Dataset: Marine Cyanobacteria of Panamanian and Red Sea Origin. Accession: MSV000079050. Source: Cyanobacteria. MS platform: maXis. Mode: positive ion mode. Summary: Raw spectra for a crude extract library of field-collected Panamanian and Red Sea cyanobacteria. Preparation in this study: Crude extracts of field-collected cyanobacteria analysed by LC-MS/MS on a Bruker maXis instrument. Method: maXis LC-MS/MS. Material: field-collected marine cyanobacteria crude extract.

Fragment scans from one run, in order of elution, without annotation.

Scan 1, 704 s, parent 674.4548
207.102: 24
251.090: 39
279.088: 43
293.175: 32
505.275: 23
617.400: 52
618.396: 27
671.455: 26
672.541: 27
674.455: 100

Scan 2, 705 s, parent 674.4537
165.090: 23
233.080: 55
279.085: 64
505.279: 23
529.365: 22
562.343: 22
617.395: 28
671.455: 28
672.537: 30
674.461: 100

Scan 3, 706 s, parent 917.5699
425.358: 47
538.264: 42
547.233: 24
591.371: 40
623.479: 24
626.233: 26
639.281: 29
640.274: 32
914.591: 28
917.576: 100

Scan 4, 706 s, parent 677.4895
193.084: 6
221.081: 5
233.082: 6
237.074: 6
239.092: 9
279.084: 9
618.396: 5
674.455: 7
675.465: 8
677.496: 100

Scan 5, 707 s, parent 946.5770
340.191: 12
591.385: 100
592.386: 41
593.397: 30
778.520: 12
884.543: 11
887.566: 15
943.712: 16
944.567: 32
946.582: 69

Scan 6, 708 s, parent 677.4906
193.086: 4
233.080: 5
237.075: 4
239.092: 9
251.091: 4
279.085: 5
505.273: 4
674.467: 9
675.464: 7
677.496: 100

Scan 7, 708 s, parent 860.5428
332.186: 12
354.170: 12
360.179: 12
400.174: 19
419.189: 13
591.381: 13
744.487: 12
798.507: 14
858.530: 47
860.547: 100

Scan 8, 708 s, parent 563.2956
433.247: 10
435.252: 12
441.323: 10
447.220: 9
535.269: 16
536.313: 18
560.386: 12
560.449: 12
561.399: 21
563.300: 100

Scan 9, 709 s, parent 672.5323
233.082: 46
239.091: 43
291.227: 58
294.131: 49
456.301: 46
478.333: 50
512.358: 49
610.469: 58
655.503: 53
672.538: 100

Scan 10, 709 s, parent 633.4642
112.046: 2
127.033: 2
142.061: 2
155.065: 3
381.192: 2
507.322: 2
520.305: 2
521.311: 3
631.424: 3
633.469: 100

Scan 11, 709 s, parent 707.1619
223.062: 12
287.011: 7
355.078: 8
371.101: 11
373.093: 7
430.099: 8
446.122: 7
705.467: 22
705.509: 11
707.167: 100

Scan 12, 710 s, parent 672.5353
279.090: 62
294.132: 46
335.222: 53
391.286: 41
432.081: 37
512.353: 43
530.378: 36
560.311: 38
610.468: 40
672.537: 100

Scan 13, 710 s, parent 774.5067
277.105: 35
288.163: 21
295.120: 18
334.164: 39
375.167: 22
381.333: 15
712.484: 16
714.484: 18
772.496: 43
774.510: 100

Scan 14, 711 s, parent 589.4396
147.042: 4
193.052: 4
195.066: 4
211.061: 4
213.076: 12
463.303: 5
479.260: 8
481.275: 4
533.376: 4
589.444: 100

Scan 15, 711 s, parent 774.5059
277.106: 23
288.157: 10
295.117: 20
334.165: 23
636.474: 8
662.393: 9
714.490: 12
715.489: 9
772.495: 31
774.512: 100

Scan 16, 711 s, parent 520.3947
149.095: 6
163.113: 7
191.106: 13
208.131: 6
232.133: 5
250.145: 33
278.138: 4
296.153: 6
408.272: 7
520.398: 100

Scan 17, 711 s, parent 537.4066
208.130: 5
255.153: 10
318.792: 5
364.251: 8
397.293: 6
441.293: 13
442.304: 7
535.372: 9
535.455: 9
537.414: 100

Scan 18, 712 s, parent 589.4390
167.071: 5
177.050: 5
195.065: 7
213.076: 20
399.273: 6
421.256: 6
479.264: 7
481.276: 4
533.383: 8
589.444: 100

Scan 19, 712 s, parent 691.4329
187.077: 7
205.086: 17
251.091: 39
252.094: 7
269.100: 8
519.292: 10
631.414: 16
632.442: 7
688.477: 17
691.438: 100

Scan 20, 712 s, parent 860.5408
415.174: 92
471.235: 67
527.299: 66
528.301: 37
637.297: 27
693.362: 35
749.423: 30
750.427: 22
858.529: 56
860.550: 100

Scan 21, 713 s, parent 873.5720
423.247: 11
507.305: 10
533.254: 10
592.266: 11
593.276: 37
594.276: 18
813.550: 10
870.586: 9
871.571: 32
873.578: 100

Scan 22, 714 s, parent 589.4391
156.075: 3
167.072: 6
193.048: 4
195.065: 4
211.060: 6
213.076: 11
421.256: 4
479.259: 11
533.383: 4
589.443: 100

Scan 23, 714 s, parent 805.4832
163.112: 47
415.176: 91
471.237: 100
527.299: 66
528.306: 31
581.236: 40
637.300: 32
638.306: 26
675.354: 36
693.359: 33

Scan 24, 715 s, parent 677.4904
184.117: 4
239.092: 4
293.167: 4
294.131: 9
335.213: 4
421.260: 7
674.460: 16
675.464: 13
675.624: 4
677.496: 100

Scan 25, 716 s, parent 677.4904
171.066: 7
220.130: 9
221.079: 9
293.170: 10
294.135: 12
392.283: 10
417.294: 7
674.458: 45
675.464: 27
677.493: 100

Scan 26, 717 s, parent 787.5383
118.086: 7
118.121: 20
219.173: 9
351.234: 7
545.356: 11
675.426: 9
727.521: 19
728.523: 11
729.523: 9
787.543: 100

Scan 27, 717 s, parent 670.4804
205.086: 43
223.095: 22
233.081: 17
251.091: 100
252.094: 21
269.101: 60
294.133: 22
325.164: 75
381.226: 21
610.466: 22

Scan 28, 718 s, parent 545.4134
142.064: 4
199.088: 4
210.184: 3
211.188: 4
293.141: 3
361.195: 2
419.274: 6
420.280: 3
543.388: 3
545.417: 100

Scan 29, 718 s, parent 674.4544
208.140: 17
250.145: 26
287.144: 15
293.174: 45
294.135: 21
335.216: 18
477.315: 16
478.323: 17
611.467: 17
674.459: 100

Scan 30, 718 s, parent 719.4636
183.104: 5
267.094: 5
293.160: 6
351.096: 5
495.219: 9
607.345: 13
608.338: 6
705.662: 6
717.453: 5
719.470: 100

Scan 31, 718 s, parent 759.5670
194.121: 5
411.262: 5
447.365: 5
535.322: 5
535.382: 7
647.449: 24
648.454: 9
649.441: 5
700.451: 5
759.574: 100

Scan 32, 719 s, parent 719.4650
267.081: 8
477.218: 9
495.214: 8
549.335: 10
589.333: 9
607.340: 26
608.355: 14
664.415: 9
716.517: 8
719.470: 100

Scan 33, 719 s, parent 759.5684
182.056: 6
253.069: 5
405.187: 5
505.338: 6
535.325: 14
536.319: 8
647.446: 19
648.450: 9
649.458: 6
759.571: 100

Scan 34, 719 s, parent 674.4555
166.097: 13
194.127: 10
293.169: 20
294.135: 9
325.161: 11
326.167: 10
421.256: 17
477.308: 9
672.525: 9
674.461: 100

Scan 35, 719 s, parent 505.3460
169.046: 14
230.911: 10
243.120: 15
279.901: 11
281.900: 12
335.898: 13
393.225: 12
441.300: 14
502.394: 18
505.348: 100

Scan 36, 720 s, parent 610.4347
177.087: 15
233.081: 15
250.253: 16
251.090: 32
257.063: 15
269.104: 67
325.167: 32
590.589: 22
606.403: 15
607.409: 100

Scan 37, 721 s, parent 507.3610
184.934: 5
249.921: 8
259.919: 8
281.893: 8
335.905: 14
504.095: 20
504.154: 5
505.090: 14
505.349: 25
507.365: 100

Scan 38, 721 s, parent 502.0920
215.954: 18
247.924: 39
249.921: 16
259.920: 14
279.899: 18
281.896: 14
289.889: 18
333.906: 41
335.904: 29
502.096: 100

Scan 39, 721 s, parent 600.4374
151.074: 26
179.070: 49
197.082: 29
207.064: 32
225.076: 100
281.138: 25
411.273: 53
412.275: 17
433.253: 28
493.276: 45

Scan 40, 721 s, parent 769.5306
270.144: 30
317.216: 25
334.166: 28
352.176: 26
421.253: 46
430.279: 25
602.360: 34
605.402: 51
714.490: 45
769.536: 100

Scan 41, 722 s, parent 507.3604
248.922: 6
249.926: 10
263.884: 9
281.895: 10
335.904: 17
336.915: 11
337.911: 9
504.094: 25
505.098: 17
507.364: 100

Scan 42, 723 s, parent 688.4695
205.085: 17
233.081: 21
251.092: 66
269.101: 10
308.148: 16
516.328: 20
576.349: 14
628.456: 25
629.458: 10
688.476: 100

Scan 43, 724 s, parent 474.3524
160.110: 10
195.121: 7
222.110: 14
232.130: 7
250.110: 15
288.231: 46
289.239: 14
317.221: 9
362.230: 35
474.355: 100

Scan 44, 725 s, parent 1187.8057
602.436: 4
605.403: 100
606.406: 41
607.414: 15
608.414: 4

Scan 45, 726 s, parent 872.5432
326.176: 11
344.185: 6
372.180: 19
390.190: 13
592.269: 8
593.274: 17
594.276: 7
812.526: 15
813.547: 10
872.549: 100

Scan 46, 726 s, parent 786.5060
300.161: 10
318.169: 9
328.157: 9
346.165: 22
614.368: 8
615.379: 5
726.489: 14
727.509: 11
728.519: 6
786.513: 100

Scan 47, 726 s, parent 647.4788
142.061: 9
155.070: 5
185.107: 7
198.191: 6
273.181: 6
481.730: 6
630.643: 5
644.431: 7
645.486: 12
647.487: 100

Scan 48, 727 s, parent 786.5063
300.160: 16
318.169: 15
328.156: 8
346.165: 32
347.169: 13
364.174: 8
614.367: 10
726.490: 22
727.502: 12
786.514: 100

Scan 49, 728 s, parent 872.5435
326.175: 7
344.187: 8
354.170: 6
372.180: 9
373.183: 5
390.193: 13
593.276: 12
812.526: 10
813.541: 9
872.550: 100

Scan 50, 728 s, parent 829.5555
533.255: 100
534.258: 49
535.263: 11
549.245: 17
550.259: 38
551.263: 42
552.269: 17
811.547: 8
827.551: 10
829.563: 93

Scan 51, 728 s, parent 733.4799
179.068: 12
271.076: 15
449.212: 13
561.335: 48
605.459: 13
621.361: 13
730.520: 19
731.525: 13
731.561: 18
733.488: 100

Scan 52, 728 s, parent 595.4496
220.096: 11
262.107: 9
264.123: 25
282.130: 11
336.181: 13
337.206: 12
448.310: 8
488.300: 16
580.452: 10
595.455: 100

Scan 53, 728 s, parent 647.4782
234.148: 4
261.086: 5
262.249: 4
346.272: 4
390.245: 6
628.603: 5
645.396: 4
645.476: 11
645.588: 6
647.485: 100

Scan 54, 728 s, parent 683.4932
244.130: 21
308.150: 24
364.207: 20
516.330: 16
519.364: 57
520.364: 45
571.366: 29
626.448: 27
628.448: 34
683.496: 100

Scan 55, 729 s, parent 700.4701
228.140: 7
274.144: 7
285.092: 7
302.139: 7
320.149: 26
528.324: 13
588.345: 9
640.450: 15
641.453: 8
700.476: 100

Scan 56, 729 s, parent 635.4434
409.186: 10
411.199: 11
505.321: 5
521.304: 6
522.298: 7
523.319: 23
616.604: 6
632.556: 6
633.434: 55
635.448: 100

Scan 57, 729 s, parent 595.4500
218.122: 13
248.056: 12
264.125: 27
282.134: 15
304.117: 13
313.199: 15
339.198: 20
592.379: 18
593.390: 12
595.453: 100

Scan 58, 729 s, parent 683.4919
262.139: 26
306.137: 24
308.151: 24
335.219: 31
519.363: 95
520.369: 38
626.434: 27
628.452: 27
666.617: 24
683.492: 100

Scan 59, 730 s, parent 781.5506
254.153: 21
282.148: 23
300.158: 35
318.169: 38
328.153: 32
346.165: 100
364.174: 29
614.364: 27
666.465: 22
726.490: 72

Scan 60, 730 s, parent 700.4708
256.133: 11
274.142: 10
302.137: 8
320.150: 33
321.150: 12
528.329: 14
588.347: 8
640.453: 18
641.456: 7
700.476: 100

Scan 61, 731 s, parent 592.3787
225.044: 30
293.947: 26
294.060: 40
300.057: 33
350.120: 100
360.185: 27
406.188: 44
407.187: 27
462.249: 30
592.385: 80

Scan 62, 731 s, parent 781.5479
254.152: 36
282.147: 37
300.159: 61
318.168: 58
328.156: 31
346.165: 100
364.175: 40
420.238: 33
614.359: 44
726.491: 90

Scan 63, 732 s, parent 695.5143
228.140: 28
246.148: 23
256.133: 45
274.143: 46
302.138: 36
320.148: 100
506.344: 31
528.329: 49
588.350: 34
640.455: 47

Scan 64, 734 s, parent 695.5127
246.150: 30
256.133: 53
274.143: 38
302.137: 25
320.149: 95
416.203: 31
506.345: 40
528.329: 53
588.349: 31
640.454: 100

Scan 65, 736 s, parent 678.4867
228.138: 26
246.150: 39
256.131: 32
274.145: 27
320.149: 100
376.210: 47
394.222: 45
506.342: 44
507.351: 16
519.366: 17

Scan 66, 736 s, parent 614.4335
316.118: 3
320.147: 3
372.178: 3
390.184: 11
391.191: 4
502.314: 26
503.311: 8
504.321: 4
611.411: 3
614.439: 100

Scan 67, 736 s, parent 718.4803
182.079: 24
211.067: 9
348.147: 13
372.216: 16
390.224: 12
478.277: 12
606.358: 13
658.462: 23
716.447: 20
718.482: 100

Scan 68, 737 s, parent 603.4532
161.064: 13
208.140: 8
225.074: 11
360.175: 9
378.188: 13
391.260: 8
490.310: 20
600.420: 20
601.431: 12
603.452: 100

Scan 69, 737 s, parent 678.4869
246.151: 32
247.149: 22
256.131: 34
274.140: 53
320.149: 100
376.212: 28
506.348: 21
507.344: 27
519.364: 28
676.477: 19

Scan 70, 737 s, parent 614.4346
316.118: 1
372.176: 4
390.189: 17
391.192: 4
446.246: 3
502.314: 39
503.317: 11
504.323: 3
558.376: 2
614.440: 100

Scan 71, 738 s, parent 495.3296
109.066: 27
125.059: 13
153.052: 22
154.065: 8
181.049: 100
199.059: 29
255.121: 54
256.123: 10
455.307: 13
493.344: 11

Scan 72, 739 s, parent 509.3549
159.122: 10
397.227: 10
507.425: 6
509.360: 100

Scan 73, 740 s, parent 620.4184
181.049: 58
235.057: 28
253.070: 63
262.253: 27
311.297: 30
507.297: 42
602.589: 33
617.441: 52
618.462: 28
620.419: 100

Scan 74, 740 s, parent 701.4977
256.131: 13
274.143: 9
320.147: 12
459.320: 15
460.320: 9
488.297: 7
588.354: 8
589.383: 14
640.457: 13
701.505: 100

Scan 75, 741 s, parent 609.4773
177.127: 18
204.139: 65
276.125: 50
294.132: 31
350.195: 42
351.202: 30
390.189: 54
406.264: 17
502.313: 100
558.361: 23

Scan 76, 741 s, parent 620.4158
207.064: 26
253.071: 67
271.078: 59
395.162: 22
507.293: 28
602.588: 34
603.585: 17
617.445: 52
618.451: 28
620.424: 100

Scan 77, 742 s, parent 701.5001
228.139: 8
320.150: 17
431.251: 10
459.319: 24
460.320: 14
488.308: 8
589.381: 22
590.381: 13
640.453: 12
701.506: 100

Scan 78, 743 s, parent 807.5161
146.117: 13
249.108: 12
311.113: 12
633.356: 9
635.371: 13
746.484: 9
747.501: 21
804.518: 11
805.507: 65
807.522: 100

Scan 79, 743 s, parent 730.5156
251.086: 22
279.086: 60
297.098: 33
449.214: 34
561.341: 79
562.340: 24
621.371: 42
673.463: 73
674.471: 43
730.522: 100

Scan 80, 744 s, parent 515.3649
181.158: 13
196.063: 13
287.162: 17
295.115: 11
406.877: 13
513.218: 19
513.413: 24
515.365: 100

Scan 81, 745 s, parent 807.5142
146.116: 12
293.106: 16
305.111: 13
311.112: 35
746.485: 12
747.496: 10
747.537: 14
803.546: 10
805.511: 54
807.520: 100

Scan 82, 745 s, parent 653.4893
149.130: 5
297.095: 11
299.105: 7
371.238: 6
430.156: 6
649.435: 6
650.458: 21
651.476: 10
653.498: 100

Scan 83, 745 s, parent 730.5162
279.086: 38
297.092: 26
379.212: 19
561.339: 35
562.348: 20
618.401: 35
621.360: 37
673.468: 67
728.503: 23
730.525: 100

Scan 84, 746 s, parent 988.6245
375.138: 9
376.142: 8
430.177: 8
432.205: 17
928.615: 20
929.614: 7
984.710: 8
985.633: 21
986.619: 27
988.635: 100

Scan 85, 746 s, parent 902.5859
349.128: 30
536.244: 20
591.262: 21
607.255: 19
623.291: 17
624.281: 19
839.571: 17
899.596: 32
900.594: 45
902.590: 100

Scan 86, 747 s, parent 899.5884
406.195: 20
591.257: 14
607.257: 18
608.268: 13
623.286: 13
839.576: 28
840.574: 21
842.572: 15
897.615: 27
899.594: 100

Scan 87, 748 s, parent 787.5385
305.147: 7
323.164: 8
346.166: 9
407.288: 8
509.350: 8
571.410: 9
705.544: 10
727.529: 34
728.523: 12
787.543: 100

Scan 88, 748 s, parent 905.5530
303.123: 10
321.130: 9
349.128: 37
608.255: 11
842.586: 10
845.537: 21
901.594: 10
902.598: 65
903.594: 36
905.559: 100

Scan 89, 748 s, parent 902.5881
349.130: 35
406.185: 12
608.263: 15
839.570: 12
843.581: 16
845.540: 21
846.554: 12
899.594: 56
900.592: 55
902.592: 100

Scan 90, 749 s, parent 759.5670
107.051: 3
423.203: 3
535.327: 5
536.329: 5
541.316: 3
647.451: 23
648.452: 10
756.528: 3
757.542: 8
759.576: 100

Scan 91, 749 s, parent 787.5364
323.159: 8
379.220: 10
491.341: 8
615.401: 8
705.546: 10
727.520: 35
728.524: 16
784.188: 13
785.189: 10
787.544: 100

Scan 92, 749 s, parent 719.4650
175.072: 8
193.086: 6
258.152: 6
267.091: 11
335.222: 8
348.142: 7
607.348: 16
609.365: 11
661.464: 6
719.471: 100

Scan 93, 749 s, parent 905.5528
303.122: 11
321.134: 12
349.126: 18
388.173: 11
423.206: 11
842.578: 13
901.587: 13
902.593: 85
903.603: 44
905.565: 100

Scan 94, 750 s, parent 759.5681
337.194: 2
485.260: 2
517.314: 3
535.324: 4
536.325: 3
647.449: 16
648.456: 10
757.540: 5
757.632: 3
759.574: 100

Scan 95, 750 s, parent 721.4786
221.083: 19
267.085: 30
285.093: 14
348.143: 18
549.343: 16
607.350: 21
608.351: 12
609.365: 12
719.469: 100
721.481: 89

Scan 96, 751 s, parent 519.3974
137.096: 8
193.119: 8
222.038: 13
265.064: 11
278.107: 12
407.272: 6
495.940: 9
503.435: 6
517.354: 21
519.402: 100

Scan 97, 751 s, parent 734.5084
181.052: 13
209.075: 25
253.068: 34
271.083: 19
405.239: 14
622.392: 15
623.396: 14
673.457: 18
732.506: 15
734.515: 100

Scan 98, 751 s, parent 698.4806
141.060: 8
185.114: 8
207.146: 9
265.068: 12
369.318: 8
381.155: 11
525.337: 8
583.416: 8
696.004: 13
698.487: 100

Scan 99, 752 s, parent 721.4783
193.083: 11
203.071: 15
221.078: 23
267.086: 28
285.099: 18
335.219: 15
607.344: 13
609.363: 18
719.469: 63
721.484: 100

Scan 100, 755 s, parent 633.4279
207.098: 7
409.174: 9
447.241: 7
521.307: 24
523.329: 10
616.599: 8
617.597: 7
630.436: 6
631.441: 14
633.432: 100

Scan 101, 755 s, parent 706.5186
306.133: 17
352.135: 11
370.152: 12
438.290: 14
482.275: 20
594.400: 20
595.400: 17
702.513: 34
703.520: 17
706.525: 100

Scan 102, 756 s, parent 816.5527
259.097: 14
277.106: 21
305.102: 36
323.111: 55
756.532: 16
757.544: 14
759.503: 35
813.559: 22
814.549: 33
816.560: 100

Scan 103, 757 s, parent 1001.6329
408.178: 15
426.189: 12
444.200: 26
591.266: 13
940.613: 19
941.619: 13
942.646: 14
998.629: 13
998.702: 13
1001.639: 100

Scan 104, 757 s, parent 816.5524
259.096: 13
277.108: 18
293.172: 12
305.102: 21
323.112: 36
539.264: 17
756.536: 14
759.498: 23
814.554: 19
816.562: 100

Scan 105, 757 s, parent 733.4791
235.096: 10
279.085: 9
279.144: 5
348.183: 5
391.259: 5
492.325: 6
621.361: 11
622.373: 10
731.547: 7
733.487: 100

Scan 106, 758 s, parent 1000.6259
358.205: 8
404.199: 8
416.202: 5
444.206: 6
445.202: 7
462.207: 5
940.607: 13
941.625: 16
997.697: 9
1000.635: 100

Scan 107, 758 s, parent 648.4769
188.107: 12
190.121: 31
258.147: 15
277.180: 11
286.143: 20
304.154: 15
332.222: 20
378.228: 15
645.478: 11
648.479: 100

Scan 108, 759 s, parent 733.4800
235.096: 5
279.086: 9
449.211: 3
547.291: 3
561.341: 4
621.361: 12
622.367: 5
673.465: 5
730.525: 5
733.486: 100

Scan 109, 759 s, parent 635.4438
409.182: 3
411.200: 4
465.245: 3
521.308: 12
522.311: 6
523.321: 16
524.331: 4
525.340: 3
633.434: 50
635.450: 100

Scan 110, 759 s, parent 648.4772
188.108: 11
190.122: 30
226.121: 11
258.150: 10
276.158: 14
286.142: 22
378.229: 11
379.230: 11
406.220: 13
648.482: 100

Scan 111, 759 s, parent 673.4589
129.074: 7
146.119: 12
373.237: 6
393.683: 7
449.209: 23
561.346: 33
562.350: 15
563.326: 8
670.555: 8
673.464: 100

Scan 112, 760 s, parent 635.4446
353.225: 5
409.186: 5
410.185: 2
411.198: 5
521.305: 9
522.312: 3
523.324: 23
524.325: 10
633.434: 39
635.448: 100

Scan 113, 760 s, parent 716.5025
207.136: 8
208.105: 8
279.153: 8
335.218: 44
336.224: 22
391.279: 15
515.390: 8
712.525: 9
713.542: 10
716.506: 100

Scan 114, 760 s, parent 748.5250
182.081: 7
228.088: 7
358.224: 6
424.343: 7
555.391: 6
688.509: 23
689.512: 18
709.388: 10
744.531: 6
748.531: 100

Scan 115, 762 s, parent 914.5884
360.178: 6
372.179: 5
400.172: 7
418.185: 17
639.278: 4
742.446: 4
854.573: 19
855.584: 9
856.590: 9
914.594: 100

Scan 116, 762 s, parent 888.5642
539.240: 48
549.248: 26
550.257: 19
591.260: 44
592.257: 20
608.265: 30
609.269: 100
610.271: 42
886.599: 17
888.571: 75

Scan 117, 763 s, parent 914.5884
326.172: 6
332.186: 7
378.187: 7
400.173: 10
418.187: 16
419.192: 6
854.573: 14
855.584: 8
856.587: 7
914.596: 100

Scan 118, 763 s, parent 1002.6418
404.205: 23
422.216: 14
444.198: 9
591.256: 11
882.618: 10
941.635: 11
942.645: 16
999.642: 14
1000.634: 80
1002.652: 100
